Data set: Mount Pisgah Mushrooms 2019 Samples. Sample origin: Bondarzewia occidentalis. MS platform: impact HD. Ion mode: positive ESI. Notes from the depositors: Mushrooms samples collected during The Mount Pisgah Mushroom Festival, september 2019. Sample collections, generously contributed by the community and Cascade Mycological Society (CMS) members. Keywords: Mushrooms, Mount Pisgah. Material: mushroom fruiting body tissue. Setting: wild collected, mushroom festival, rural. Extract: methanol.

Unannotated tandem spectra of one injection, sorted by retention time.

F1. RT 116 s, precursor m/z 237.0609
m/z,Relative
219.0498,40
201.0345,139
189.0356,236
173.0378,198
171.0360,154
167.0137,111
163.0535,53
161.0405,248
160.0274,49
159.0219,48
155.0394,215
150.0054,70
149.0390,99
149.0015,1000
147.0246,47
145.0427,498
144.0344,62
135.0219,91
134.0748,45
133.0419,381
132.0571,37
132.0364,42
131.0240,89
129.0485,36
128.0377,41
126.0232,43
121.0031,341
119.0242,60
118.0475,40
117.0442,370
115.0286,417
107.0249,86
105.0437,372
95.0175,38
93.0064,101
91.0278,110

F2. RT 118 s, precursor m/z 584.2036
m/z,Relative
566.1885,94
558.0131,56
509.1831,39
455.1532,41
454.1369,207
437.1479,168
436.1259,113
436.0742,35
392.1242,31
391.1035,46
380.1013,58
379.1030,122
327.0881,243
326.0954,174
325.0894,1000
310.0622,40
308.0611,63
307.0731,52
296.0640,62
293.0865,114
288.0502,69
268.0649,76
259.0969,41
254.0502,116
231.0282,389
222.0571,42
208.9886,50
205.0305,48
199.0567,36
181.0266,55
179.0091,37
177.0140,188
149.0533,107
148.0407,67
147.0364,312
118.0072,92

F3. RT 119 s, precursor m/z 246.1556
m/z,Relative
246.1558,106
209.0656,50
187.0752,98
157.0579,53
156.9930,67
147.0581,50
144.0811,126
135.0553,56
130.0606,53
120.0558,50
105.0430,50
93.0425,87
86.0677,296
85.0002,1000
84.0522,85

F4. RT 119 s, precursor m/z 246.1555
m/z,Relative
246.1518,50
187.0789,83
183.0126,30
169.0705,28
168.0872,35
156.0742,30
147.0887,32
145.0807,50
144.0795,131
133.0394,28
129.0544,48
120.0623,48
93.0386,31
86.0680,273
85.0363,34
84.9995,1000
84.0521,39
70.0452,28

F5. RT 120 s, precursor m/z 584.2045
m/z,Relative
584.2045,49
566.1953,194
558.0120,38
509.1715,57
455.1448,98
454.1368,286
438.1526,46
438.1170,30
437.1450,168
436.1222,64
391.1024,47
380.1079,32
379.0995,54
327.0857,116
326.0910,115
325.0904,1000
308.0611,88
293.0863,34
288.0512,29
277.1097,31
259.0978,44
255.0527,31
254.0469,130
233.0223,31
232.0322,34
231.0276,241
222.0574,36
208.9906,36
199.0536,36
193.0271,35
181.0269,114
177.0135,99
149.0520,65
148.0383,36
147.0365,404
118.0090,52

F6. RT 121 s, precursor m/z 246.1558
m/z,Relative
246.1557,100
187.0782,57
144.0780,83
129.0792,22
86.0682,365
86.0018,52
84.9997,1000
84.0531,37
69.0378,32

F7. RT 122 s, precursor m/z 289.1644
m/z,Relative
270.1323,42
219.0700,37
185.0359,38
177.0109,56
167.0989,34
159.0216,47
149.0511,34
147.0428,37
145.0854,67
144.0797,1000
142.0651,55
130.0630,176
130.0250,65
127.0127,38
107.0596,44
95.0594,34
84.0524,433
69.0056,49

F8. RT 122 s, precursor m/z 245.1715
m/z,Relative
187.0793,83
144.0804,67
132.0772,49
129.0566,32
87.0702,37
86.0680,856
86.0042,35
84.9998,1000
84.0529,43
69.0385,75

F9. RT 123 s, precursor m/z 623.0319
m/z,Relative
623.0320,1000
558.0160,235
541.0092,80
540.0038,817
478.9824,46
477.9857,342
475.9915,176
457.9790,46
455.9830,174
415.9662,128
413.9707,103
393.9635,208
373.9553,38
353.9450,37
351.9505,55
331.9448,76
289.9323,64
269.9240,40

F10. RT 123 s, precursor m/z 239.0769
m/z,Relative
221.0652,28
174.0467,26
173.0400,56
167.0140,70
161.0363,35
160.0284,102
159.0231,1000
158.0135,40
157.0448,28
155.0388,41
150.0081,37
149.0014,455
147.0588,55
145.0417,96
136.0247,30
135.0211,254
133.0403,46
132.0318,34
131.0251,70
129.0467,23
128.0376,61
127.0305,21
121.0039,169
119.0599,28
119.0240,20
117.0459,102
115.0288,51
107.0226,147
105.0439,31
103.0282,43
91.0262,63
79.0251,24

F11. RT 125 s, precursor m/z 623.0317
m/z,Relative
623.0310,1000
558.0147,273
541.0082,86
540.0039,809
477.9843,288
475.9901,172
457.9773,42
455.9832,159
415.9651,97
413.9723,108
393.9638,152
351.9505,59
331.9448,71
289.9307,50

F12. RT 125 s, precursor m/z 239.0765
m/z,Relative
221.0635,38
173.0370,43
167.0143,118
165.0691,23
161.0367,42
160.0286,52
159.0228,1000
158.0137,41
157.0473,34
155.0383,69
150.0052,31
149.0012,801
147.0580,99
145.0432,130
135.0556,24
135.0203,310
133.0374,43
132.0541,28
132.0326,26
131.0280,57
130.0211,43
129.0453,85
128.0367,42
122.0070,40
121.0037,199
117.0443,105
116.0341,22
115.0275,50
107.0239,181
105.0476,35
103.0270,44
93.0427,24
93.0067,35
91.0260,84
77.0097,23
65.0053,25

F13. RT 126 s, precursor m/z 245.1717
m/z,Relative
187.0765,48
144.0797,45
132.0795,36
120.0557,34
87.0713,42
86.0678,1000
84.9995,430
69.0395,119

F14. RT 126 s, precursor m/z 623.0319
m/z,Relative
623.0318,1000
558.0151,273
541.0080,87
540.0042,874
477.9861,330
475.9894,152
457.9781,64
455.9828,165
415.9658,95
413.9714,115
393.9638,164
353.9474,46
351.9521,61
331.9436,81
329.9486,39

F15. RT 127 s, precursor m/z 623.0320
m/z,Relative
623.0305,1000
558.0155,243
541.0071,95
540.0036,860
477.9862,363
475.9883,220
457.9800,54
455.9826,177
415.9666,121
413.9706,115
395.9606,37
393.9628,148
373.9554,36
353.9462,42
352.9366,41
351.9523,57
333.9405,38
331.9445,119
290.9169,41
289.9308,56
269.9230,37

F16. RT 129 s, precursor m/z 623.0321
m/z,Relative
623.0316,1000
558.0161,325
541.0060,115
540.0038,960
478.9824,51
477.9865,358
475.9886,214
457.9778,73
455.9829,147
415.9674,124
413.9706,142
393.9632,240
373.9575,46
353.9481,43
351.9506,64
333.9412,42
331.9446,128
289.9294,57

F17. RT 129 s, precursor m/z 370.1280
m/z,Relative
239.0808,43
238.0785,468
206.0495,94
179.0546,103
178.0528,1000
161.0220,23
130.0266,22
129.0801,29
86.0684,22
70.0345,29

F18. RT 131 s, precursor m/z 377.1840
m/z,Relative
338.1206,52
311.1157,46
275.0615,45
262.1378,44
260.1364,311
248.1178,40
233.0777,45
215.1227,47
214.0832,60
210.0363,44
209.0773,50
208.0572,41
200.0742,62
188.0507,48
170.0381,66
159.0616,44
153.0053,52
144.0809,71
143.0950,63
137.0406,52
136.0538,91
132.0756,60
132.0457,48
129.0788,42
118.0300,128
117.0299,1000
110.0451,69
98.0690,47
86.0686,151
84.9994,153
70.0342,48

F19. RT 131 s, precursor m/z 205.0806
m/z,Relative
187.0669,135
161.0572,104
160.0547,1000
159.0714,146
159.0441,94
158.0959,81
145.0285,65
142.0428,466
140.0319,84
132.0568,685
132.0204,493
131.0443,62
130.0421,225
120.0564,49
118.0405,140
117.0321,149
116.0244,84
115.0287,152
91.0268,60

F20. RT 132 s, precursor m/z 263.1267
m/z,Relative
261.1216,47
196.0487,39
194.0595,37
179.0897,58
173.1114,50
161.0745,37
160.0568,36
156.0556,58
154.9793,40
143.0696,43
142.0602,55
133.0776,44
131.0255,38
130.0407,74
129.0508,45
123.0917,37
121.0583,42
121.0376,37
120.0561,1000
119.0618,49
116.0447,227
103.0320,46
95.0342,42
84.0521,35
83.0212,47
70.0353,138

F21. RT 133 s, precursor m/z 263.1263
m/z,Relative
229.1045,39
201.1078,38
185.0860,22
175.0899,22
173.1137,41
173.0766,25
171.0997,21
161.0749,33
159.0550,27
157.0811,43
147.0952,24
145.0797,35
144.0713,34
143.0627,55
142.0520,25
135.0952,23
131.0596,35
129.0784,37
129.0448,36
128.0388,21
127.0081,23
121.0780,27
121.0593,34
120.0558,1000
117.0495,34
116.0450,348
109.0753,30
109.0378,35
107.0570,30
105.0441,27
103.0277,158
93.0426,23
91.0268,23
83.0219,33
72.0497,35
70.0343,66

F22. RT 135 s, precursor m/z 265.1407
m/z,Relative
166.0658,94
131.0259,25
121.0597,76
120.0560,1000
117.0448,22
116.0452,129
103.0278,104
93.0427,33
72.0501,299
70.0345,37

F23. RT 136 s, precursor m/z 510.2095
m/z,Relative
381.1608,55
306.0638,102
289.0551,25
288.0541,60
278.1290,115
274.0904,118
257.0795,31
256.0779,120
231.0257,76
217.0688,27
213.1080,28
211.0562,28
210.0712,25
201.0755,54
200.0557,49
199.0541,392
196.0283,23
195.0261,141
181.0424,108
179.0051,26
177.9968,100
177.0132,367
159.9864,40
153.0445,90
151.0900,25
149.0154,24
146.0405,104
145.0385,1000
136.0158,30
133.0784,23
131.0245,39
130.0260,357
127.0260,75
99.0277,185
91.9878,26
84.0154,26

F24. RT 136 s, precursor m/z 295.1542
m/z,Relative
137.0569,53
136.0525,1000
132.0582,36
120.0576,117
119.0244,202
118.0401,36
110.0467,29
91.0260,117

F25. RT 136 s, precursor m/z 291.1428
m/z,Relative
291.1425,41
245.1583,37
222.1353,53
221.1084,38
213.1064,50
195.0799,52
192.0419,36
186.0104,40
177.0746,45
163.0392,38
161.0764,46
159.0715,54
159.0488,44
147.0336,36
144.0775,110
144.0618,65
142.0280,48
136.0527,370
133.0441,38
132.0421,1000
129.0765,94
121.0429,38
120.0551,70
119.0258,53
118.0402,37
107.0227,37
102.0281,38
98.0696,52
95.0571,51
91.0264,123
86.0680,124
86.0318,43
84.0523,122
81.0413,55
72.0125,98
70.0352,83

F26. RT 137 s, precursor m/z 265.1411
m/z,Relative
166.0664,22
121.0593,107
120.0561,1000
116.0454,212
103.0281,150
93.0430,31
72.0502,113
70.0340,50

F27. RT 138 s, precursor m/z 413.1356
m/z,Relative
282.0889,36
281.0853,237
229.1042,22
213.1059,30
201.1045,25
186.0684,33
184.0552,43
163.0229,68
162.0199,620
137.0392,62
136.0386,1000
120.0394,36
116.0449,40
86.0679,27

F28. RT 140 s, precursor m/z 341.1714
m/z,Relative
341.1731,91
295.1615,55
261.0717,53
245.0607,56
234.0507,64
229.0628,60
227.0898,61
214.0600,68
213.0660,61
211.0915,54
208.0503,55
202.0364,53
201.1074,81
200.1209,81
197.1136,60
191.0240,54
187.0433,56
185.0790,74
182.0736,1000
180.0573,54
175.0983,63
170.0372,60
156.0576,67
153.0452,60
147.0931,55
141.0802,53
140.0622,60
130.0264,67
129.0781,160
122.0467,261
116.0456,222
110.0458,179
95.0345,64
86.0688,223
80.0199,62
70.0338,63

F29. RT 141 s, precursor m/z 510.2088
m/z,Relative
508.2053,60
381.1684,41
319.1075,40
310.1637,124
288.0504,66
278.1312,62
274.0878,111
257.0599,73
256.0759,41
217.0700,80
213.1070,207
211.0525,49
209.0802,49
200.0530,40
199.0544,300
195.0249,91
181.0422,63
179.0048,40
178.0002,94
177.0128,464
173.0726,39
171.1290,42
171.0601,69
169.1116,58
153.0455,110
151.0896,55
145.0382,1000
136.0525,134
131.0225,43
130.0270,415
127.0247,132
120.0547,72
116.0434,69
100.0288,45
99.0288,163
76.0101,52

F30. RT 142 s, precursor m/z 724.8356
m/z,Relative
724.8373,661
721.3316,67
721.0831,44
720.8241,66
720.5864,38
720.3278,58
716.3188,27
716.0771,36
709.5711,28
696.8166,41
622.0309,30
557.2747,29
267.0685,35
235.0940,26
233.0805,29
226.1384,139
221.1125,85
205.0788,52
199.0900,40
186.0692,108
185.0224,28
181.0786,33
172.0962,30
171.0953,34
169.0415,44
158.0712,26
132.0778,48
129.0773,173
121.0599,71
120.0559,1000
103.0270,43
101.0438,153
86.0676,72
84.0515,40
84.0160,97
70.0343,129

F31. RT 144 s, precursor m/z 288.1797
m/z,Relative
274.1028,38
252.1401,43
226.1273,42
224.0839,36
223.0773,34
186.0919,39
185.0782,34
175.0872,172
171.0893,42
170.1350,41
170.0774,33
158.0958,38
157.0730,50
157.0530,32
155.0316,41
154.0265,34
148.0173,35
143.0945,185
142.0990,33
130.0833,52
130.0430,32
129.0781,477
127.0067,52
124.0153,65
122.0718,32
120.0558,54
118.0609,335
116.0436,46
110.0475,42
88.0106,36
87.0745,32
86.0677,1000
84.0524,116
72.0502,159
70.0348,75
69.0396,65

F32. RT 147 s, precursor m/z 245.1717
m/z,Relative
228.1111,57
215.0918,72
188.0866,52
187.0610,53
172.0566,51
170.0382,79
169.0461,64
164.0466,51
159.0954,88
159.0604,122
156.0696,68
154.0538,122
148.0300,59
146.0943,95
142.0530,54
141.0776,76
136.0498,59
133.0455,52
132.0774,68
131.0633,75
127.0102,56
120.0569,88
117.0424,52
110.0452,205
98.9520,71
97.0490,61
95.0293,53
93.0157,55
87.0717,130
86.0678,1000
84.0527,205
71.0389,51
70.0348,103
69.0393,199

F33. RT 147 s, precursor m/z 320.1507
m/z,Relative
303.1991,47
285.1839,67
264.1039,42
263.1253,294
259.1137,53
217.1034,44
216.0894,44
213.1076,149
199.0904,69
198.1100,42
186.0881,55
185.0999,55
184.0678,44
179.0626,44
159.0934,63
158.0988,44
155.0590,264
142.0272,100
136.0536,72
130.0636,45
130.0263,68
129.0790,57
128.0637,62
128.0464,52
127.0621,1000
127.0101,85
120.0570,123
118.0604,47
116.0452,56
114.0291,46
110.0435,83
95.0325,42
86.0674,82
84.0528,130
72.0513,97
70.0343,536

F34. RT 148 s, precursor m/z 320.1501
m/z,Relative
304.1997,60
303.1938,53
303.1232,52
301.1805,64
286.1934,60
285.1832,131
263.1255,328
258.1657,69
244.1398,56
209.0872,61
205.1023,83
201.0861,54
187.0843,50
186.0863,91
185.0789,85
175.0698,53
166.0677,73
159.0910,132
156.0569,51
155.0598,255
142.0244,56
136.0421,52
130.0251,51
129.0771,105
128.0636,111
127.0629,909
127.0083,80
120.0565,218
116.0474,52
110.0454,117
102.0300,57
95.0315,75
86.0674,142
84.0164,92
72.0507,141
70.0346,1000

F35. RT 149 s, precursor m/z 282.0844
m/z,Relative
280.1401,39
223.0753,28
216.0916,28
190.0685,46
189.0781,37
188.0530,25
186.0842,31
182.0790,30
181.0722,24
181.0493,29
174.0381,28
172.0533,45
171.1000,42
169.0400,28
166.0638,108
164.0780,33
158.0335,27
154.0644,32
154.0305,27
147.0522,25
139.0134,31
138.0702,27
128.0458,57
127.0097,30
126.0273,26
121.0616,86
120.0559,1000
119.0595,26
110.0449,66
103.0275,41
93.0171,31
86.0674,34
84.0519,128
84.0171,45
81.0410,45
70.0335,65

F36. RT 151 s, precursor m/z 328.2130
m/z,Relative
326.1210,84
230.1420,231
229.1391,587
220.0801,153
216.1241,105
215.1231,1000
202.0690,116
186.0906,142
185.0764,102
183.1292,124
183.0938,255
178.0670,134
173.1088,108
169.1138,86
158.0731,127
156.0806,100
156.0545,78
138.0633,81
133.0428,92
132.0569,247
131.0619,94
129.0779,179
129.0475,90
127.0069,94
120.0571,168
116.0449,105
112.0612,78
110.0450,284
105.0429,104
99.0641,81
98.0312,98
86.0679,446
84.0519,82
84.0147,83
72.0507,119
70.0342,417

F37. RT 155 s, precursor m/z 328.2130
m/z,Relative
312.1725,28
252.1101,33
243.0762,45
229.1392,73
226.0731,27
217.1365,65
216.1254,89
215.1228,1000
213.1105,34
197.1086,29
187.0953,28
186.0944,188
185.1462,86
183.1287,67
169.1133,179
164.0853,34
157.0877,28
146.0388,36
142.0644,45
141.0818,34
138.0679,30
136.0544,43
130.0421,34
129.0782,57
128.0476,27
127.0073,49
120.0546,34
112.0871,30
110.0448,58
98.0322,55
95.0581,29
86.0674,156
84.0526,79
84.0151,33
72.0489,44
70.0347,329

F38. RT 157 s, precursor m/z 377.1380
m/z,Relative
377.1363,306
359.1263,38
244.0751,127
243.0728,1000
216.0600,87
200.0633,61
198.0490,78
173.0696,26
172.0670,193
120.0559,62
86.0673,23

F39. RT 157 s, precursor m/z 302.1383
m/z,Relative
285.1106,52
172.0547,27
171.0539,45
170.0394,195
160.0744,95
159.0708,1000
158.0958,32
144.0580,113
142.0426,101
133.0595,31
132.0571,338
130.0414,142
125.0466,28
116.0445,54
114.0298,95
70.0340,33

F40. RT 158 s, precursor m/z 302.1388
m/z,Relative
285.1107,45
172.0559,25
170.0399,159
160.0737,87
159.0707,1000
158.0958,23
145.0817,26
144.0796,243
144.0584,104
142.0422,81
133.0603,31
132.0573,368
130.0413,136
127.0631,43
125.0462,34
117.0320,23
116.0456,65
114.0294,93
84.0522,59
70.0339,62
